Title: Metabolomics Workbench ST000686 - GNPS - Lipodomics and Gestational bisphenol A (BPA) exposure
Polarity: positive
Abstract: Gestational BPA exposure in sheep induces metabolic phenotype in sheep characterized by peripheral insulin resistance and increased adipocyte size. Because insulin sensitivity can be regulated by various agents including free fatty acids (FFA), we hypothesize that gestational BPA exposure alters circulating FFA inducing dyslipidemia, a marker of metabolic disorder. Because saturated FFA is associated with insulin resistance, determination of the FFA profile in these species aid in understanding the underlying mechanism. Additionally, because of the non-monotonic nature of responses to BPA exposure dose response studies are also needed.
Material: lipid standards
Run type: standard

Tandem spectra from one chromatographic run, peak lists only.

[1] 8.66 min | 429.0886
73.0470;31
73.0551;59
88.1126;32
103.1329;30
131.0324;34
147.0638;116
149.0450;120
165.0916;66
207.0318;106
295.1959;34
299.0627;51
308.8195;56
309.0482;138
309.2748;52
310.2812;99
317.1261;70
324.9841;93
327.0803;35
341.0175;742
350.8229;37
359.0259;97
368.9614;56
369.1262;38
369.2326;56
371.1599;113
383.3256;120
392.8794;58
429.0872;999

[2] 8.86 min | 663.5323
383.1418;12
439.2037;64
495.2673;213
526.8977;11
543.9267;10
551.3312;188
607.3917;200
661.4084;10
663.5348;999

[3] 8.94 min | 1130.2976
266.9988;11
281.0510;28
297.0818;10
341.0183;30
355.0696;126
359.0280;9
371.1011;194
429.0888;76
445.1208;113
503.1081;22
519.1401;24
1130.3010;999

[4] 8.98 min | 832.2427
221.0838;72
266.9989;21
281.0511;126
295.1031;17
299.0616;26
341.0184;44
355.0708;405
415.0376;50
429.0898;72
503.1087;69
577.1280;31
815.2178;17
832.2440;999

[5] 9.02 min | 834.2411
147.0648;7
221.0836;31
222.0847;10
223.0808;10
266.9987;9
281.0512;47
282.0513;19
283.0489;22
295.1035;6
299.0622;9
341.0184;14
342.0197;7
343.0160;10
355.0704;134
356.0712;67
357.0687;103
415.0375;12
416.0384;8
417.0354;15
429.0897;17
430.0907;11
431.0875;20
503.1086;14
504.1092;11
505.1078;26
579.1263;14
817.2175;12
834.2444;999

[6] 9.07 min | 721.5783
347.2928;7
397.2755;128
451.2218;27
580.5395;11
721.5801;999

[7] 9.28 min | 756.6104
337.2416;199
355.2518;67
397.2918;26
696.5869;381
756.6100;999

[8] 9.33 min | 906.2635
207.0319;13
221.0843;53
281.0517;60
295.1039;22
299.0625;13
341.0193;70
355.0715;205
359.0298;14
415.0386;19
429.0910;292
503.1098;27
889.2377;19
906.2652;999

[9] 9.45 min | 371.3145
73.0480;273
129.0542;164
147.0641;52
241.1804;53
250.9676;259
266.9992;835
268.0066;65
268.9792;98
281.0521;247
285.0099;236
355.0703;999
356.0733;107
371.3183;65

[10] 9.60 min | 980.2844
147.0644;7
207.0311;10
221.0835;45
281.0509;99
295.1029;21
299.0614;22
341.0180;46
355.0702;116
359.0285;9
369.1222;14
415.0371;30
429.0896;172
503.1083;138
963.2556;23
977.1222;7
980.2826;999

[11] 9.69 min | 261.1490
54.9882;44
98.9749;999
99.9781;207
116.9855;46
140.0013;313
140.9595;73
141.0042;281
158.9958;131
159.0310;264
159.0471;49
159.9080;54
159.9987;138
160.0367;234
177.0084;54
178.0450;96
200.0594;47
200.9243;84
200.9997;42
201.0265;105
201.0608;110
218.1973;41
220.0925;41
242.9730;69

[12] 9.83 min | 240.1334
84.0827;44
85.0402;357
96.9932;47
102.1288;239
106.0351;161
121.0251;56
127.0859;999
133.0870;85
139.0433;79
140.0014;45
149.0193;117
157.1335;48
157.9717;105
163.0737;82
164.0773;61
180.9762;392
181.0878;103
195.1253;54
196.9658;112
198.0871;135
198.1249;54
198.9839;63
222.1231;76
223.1120;115
223.1250;57
223.1514;167
240.1327;907

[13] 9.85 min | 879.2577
223.0633;81
250.9688;53
267.0022;132
267.9991;68
281.0520;167
282.0519;105
297.0874;172
341.0174;215
342.0170;123
343.0119;96
355.0704;623
356.0699;255
357.0702;141
371.1012;613
372.1036;201
373.1055;56
429.0868;112
430.0835;138
431.0932;52
445.1208;281
446.1280;70
447.1123;57
447.1288;110
451.2187;88
503.1033;56
520.1512;62
581.1037;80
801.3250;94
819.0707;71
819.4446;726
819.4888;119
819.5979;119
819.6363;71
821.4070;72
849.5682;48
879.2606;999

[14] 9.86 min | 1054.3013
207.0316;10
221.0838;49
281.0514;77
295.1033;22
299.0619;18
341.0184;29
355.0710;195
369.1229;14
415.0376;23
429.0900;108
503.1091;93
577.1285;29
1037.2749;36
1050.9072;8
1054.3033;999

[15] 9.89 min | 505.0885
73.0467;27
136.9297;56
147.0624;58
223.0840;47
281.0505;163
283.0505;47
298.9837;55
341.0186;59
342.8488;59
362.9754;60
400.9856;656
415.8367;178
417.0397;36
418.9955;142
423.8048;33
429.0858;82
444.9016;33
445.1227;100
445.1971;176
445.2172;67
463.2169;90
487.1222;53
489.0304;53
489.0590;465
505.0959;999

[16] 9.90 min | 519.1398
147.0652;228
149.0438;52
209.0046;58
221.0827;75
223.0608;60
265.0197;78
281.0510;999
299.0607;172
326.9640;282
341.0191;180
359.0283;61
415.0371;145
417.3240;59
429.0825;50
503.1082;393
519.1398;828

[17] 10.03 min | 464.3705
74.0974;939
147.0654;62
171.1367;251
207.0332;133
223.0638;201
225.0432;48
341.0174;218
343.0166;290
404.9243;77
423.3215;39
429.0886;305
431.0891;279
447.1193;636
464.3726;999

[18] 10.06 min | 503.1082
147.0639;144
149.0440;44
221.0831;87
262.9861;43
265.0189;65
281.0507;999
299.0612;169
323.2241;56
326.9652;131
338.9670;44
341.0171;138
415.0351;234
420.9702;77
443.1443;74
503.1066;925

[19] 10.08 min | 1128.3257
207.0317;7
221.0841;38
281.0513;47
295.1034;21
299.0617;11
341.0186;24
355.0710;137
369.1229;14
415.0380;14
429.0901;150
503.1092;51
577.1279;15
651.1476;8
1111.2942;38
1128.3221;999

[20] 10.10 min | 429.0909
73.0477;99
88.1139;58
102.1294;69
147.0635;141
207.0332;93
236.9373;63
248.9939;65
265.0187;50
281.0511;94
324.9922;129
341.0182;617
342.9950;76
359.0307;313
368.9664;79
369.1209;79
371.1576;315
429.0896;999

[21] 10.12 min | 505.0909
147.0634;128
149.0431;66
192.9543;52
281.0505;160
283.0509;147
299.0726;65
341.0142;150
343.0080;46
359.0361;47
362.9780;47
384.9535;90
400.9830;811
417.0346;153
422.9683;51
432.8094;52
433.8494;52
444.9223;53
445.1200;210
445.1620;79
445.2031;250
447.0728;79
463.2155;188
489.0562;542
505.0880;999

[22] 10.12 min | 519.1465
147.0663;270
149.0465;43
165.0394;40
221.0860;158
223.0616;68
265.0196;170
281.0515;999
299.0598;173
326.9667;269
341.0191;271
344.9736;110
415.0357;221
417.3230;43
429.0915;78
440.8799;52
477.3827;68
503.1073;561

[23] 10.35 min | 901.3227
595.8510;24
596.8591;393
597.8658;255
612.8870;242
613.8928;125
901.3209;999

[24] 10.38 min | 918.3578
612.8870;262
613.8925;999
614.8987;296
918.3527;818

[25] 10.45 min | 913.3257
607.8544;27
608.8618;297
609.8683;343
610.8744;288
611.8808;190
612.8868;112
613.8906;53
913.3246;999

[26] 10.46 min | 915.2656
609.8677;97
610.8749;940
611.8815;999
612.8871;637
613.8929;239

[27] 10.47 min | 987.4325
88.1127;147
611.8851;39
615.8977;38
616.9051;23
633.8641;24
921.2976;550
987.4282;999

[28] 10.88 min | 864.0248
238.0415;111
563.5081;113
579.5291;58
593.5146;999
792.5716;67
804.4081;203
828.4601;138

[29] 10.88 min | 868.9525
579.5367;410
580.5398;951
581.5421;999

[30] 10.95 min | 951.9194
102.0913;59
102.1270;335
103.0330;18
103.1300;34
579.5403;196
580.5409;163
580.5558;44
581.5477;73
845.5515;35
891.7248;54
934.6846;74
951.9166;999

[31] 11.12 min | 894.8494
579.5369;441
607.5684;876
894.8535;999

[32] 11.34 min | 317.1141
80.9481;25
98.9735;43
256.9336;20
256.9643;432
271.2053;31
274.9741;100
299.1599;43
317.1155;999

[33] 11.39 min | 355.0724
73.0476;111
80.9485;18
165.0685;29
207.0317;73
223.0602;18
234.9117;78
250.9681;95
266.9984;431
278.9132;30
285.0111;81
294.8632;69
294.9276;31
294.9542;21
295.1053;23
295.1929;51
355.0705;999

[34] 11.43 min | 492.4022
102.1273;999
147.0632;45
251.0476;56
301.1343;59
307.1114;54
363.1733;130
419.2365;92
432.0865;231
475.1813;40
475.1967;67
475.2947;148
492.4047;322

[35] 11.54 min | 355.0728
73.0472;132
80.9470;31
88.1112;36
91.0546;16
152.0615;24
152.0663;16
165.0683;71
166.0772;19
207.0298;43
216.8601;19
216.8923;25
225.0420;19
229.0417;45
234.9005;66
234.9173;62
234.9481;26
243.0578;17
250.9675;149
252.9101;20
252.9264;20
265.0662;35
266.9991;388
268.9773;49
269.9587;42
273.1787;35
285.0110;83
294.9225;22
294.9407;22
294.9601;51
295.0995;37
295.1954;73
296.8969;22
299.1610;22
325.0378;19
355.0705;999

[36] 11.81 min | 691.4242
301.1401;350
413.2666;999
691.4184;286

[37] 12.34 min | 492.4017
102.1272;999
363.1699;87
432.0864;46
475.2975;80
492.4048;275

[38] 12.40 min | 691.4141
301.1400;350
413.2661;999
691.4186;272
